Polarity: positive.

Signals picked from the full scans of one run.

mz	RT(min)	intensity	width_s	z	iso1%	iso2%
847.900	2.86	4.7e3	2	2	75	-
830.886	2.86	4.3e3	2	-	-	-
454.244	2.87	1.1e4	3	-	-	-
629.846	2.87	5.5e3	2	-	-	-
500.187	2.87	5.1e3	2	-	-	-
526.309	2.87	4.2e3	2	-	-	-
501.604	2.87	2.3e4	2	3	79	-
625.667	2.87	1.7e4	2	3	97	-
552.785	2.87	1.1e4	2	-	-	-
552.536	2.87	9.3e3	2	-	-	-
751.901	2.87	7.9e3	2	2	79	-
470.253	2.87	7.7e3	2	-	-	-
785.392	2.87	6.2e3	2	2	72	-
478.986	2.87	5.3e3	2	-	-	-
402.692	2.87	4.8e3	2	-	-	-
416.228	2.87	4.7e3	2	-	-	-
514.587	2.87	4.4e3	2	-	-	-
523.936	2.88	2.5e4	2	3	87	-
520.803	2.88	1.9e4	2	2	65	-
516.306	2.88	8.3e3	3	-	-	-
570.798	2.88	6.5e3	2	-	-	-
570.554	2.88	6.1e3	2	2	84	-
553.030	2.88	5.5e3	2	-	-	-
474.912	2.88	4.8e3	2	3	128	-
374.227	2.89	6.5e3	2	-	-	-
452.278	2.89	5.7e3	2	-	-	-
577.554	2.89	2.1e4	2	2	41	-
577.299	2.89	1.6e4	2	2	82	-
769.738	2.89	6.2e3	2	-	-	-
703.369	2.90	6.1e3	3	-	-	-
486.284	2.90	4.4e3	3	-	-	-
459.647	2.90	4.4e3	2	-	-	-
598.570	2.90	9.1e3	2	2	46	-
598.817	2.90	7.7e3	2	-	-	-
321.479	2.90	7.1e3	2	-	-	-
598.319	2.90	6.2e3	3	2	98	-
581.310	2.90	6.0e3	2	-	-	-
481.720	2.90	4.5e3	4	2	59	-
581.059	2.90	4.4e3	2	2	95	-
434.228	2.90	4.4e3	3	-	-	-
462.742	2.91	2.2e4	2	2	49	-
520.332	2.91	1.7e4	2	-	-	-
525.287	2.91	1.2e4	2	-	-	-
681.377	2.91	7.4e3	2	2	97	-
407.456	2.91	5.4e3	2	-	-	-
255.942	2.91	1.3e4	10	-	-	-
440.723	2.92	1.0e4	2	2	51	-
272.933	2.92	8.0e3	22	-	-	-
572.814	2.92	2.7e4	2	2	57	-
591.787	2.92	1.2e4	2	2	55	-
394.863	2.92	1.2e4	1	3	55	-
583.803	2.92	1.1e4	2	2	55	-
257.979	2.92	4.6e3	3	-	-	-
471.258	2.93	1.2e4	2	2	33	-
471.008	2.93	7.9e3	3	2	54	-
407.140	2.93	5.3e3	2	-	-	-
562.290	2.93	1.7e4	2	3	96	-
421.970	2.93	1.5e4	2	2	55	-
422.220	2.93	1.5e4	2	-	-	-
564.315	2.93	8.9e3	2	2	83	-
239.966	2.93	6.6e3	2	-	-	-
257.975	2.93	4.6e3	2	-	-	-
532.620	2.93	4.2e3	2	3	120	-
483.760	2.94	1.8e4	2	2	51	-
474.289	2.94	1.1e4	2	-	-	-
541.285	2.94	9.7e3	3	2	57	-
477.748	2.94	7.3e3	3	2	95	-
506.759	2.94	6.3e3	2	-	-	-
626.150	2.94	5.4e3	1	-	-	-
591.278	2.94	5.2e3	2	-	-	-
199.187	2.94	5.1e3	133	-	-	-
608.562	2.94	5.1e3	2	-	-	-
465.238	2.94	1.0e4	2	3	76	-
485.256	2.94	9.5e3	2	-	-	-
606.321	2.94	8.3e3	3	-	-	-
485.462	2.94	5.9e3	2	-	-	-
503.009	2.94	4.6e3	2	2	66	-
613.786	2.94	4.2e3	2	2	46	-
532.257	2.95	1.0e4	2	-	-	-
554.066	2.95	8.4e3	1	-	-	-
553.814	2.95	5.8e3	2	-	-	-
485.057	2.95	5.6e3	3	-	-	-
606.071	2.95	5.5e3	3	2	96	-
738.412	2.95	4.5e3	2	3	70	-
507.526	2.95	4.4e3	2	-	-	-
448.211	2.95	3.1e4	2	3	77	-
498.042	2.95	1.3e4	2	2	35	-
497.792	2.95	1.2e4	2	2	69	-
663.388	2.95	1.1e4	2	3	123	-
599.840	2.95	8.9e3	1	-	-	-
671.811	2.95	8.6e3	2	2	75	-
460.860	2.95	5.3e3	2	3	73	-
375.171	2.96	5.2e3	1	2	46	-
500.229	2.96	4.8e3	2	-	-	-
544.520	2.97	8.2e3	2	-	-	-
544.264	2.97	5.5e3	3	2	95	-
564.361	2.97	1.3e4	2	-	-	-
522.202	2.98	1.5e4	2	-	-	-
522.710	2.98	9.0e3	2	-	-	-
569.313	2.98	8.0e3	2	-	-	-
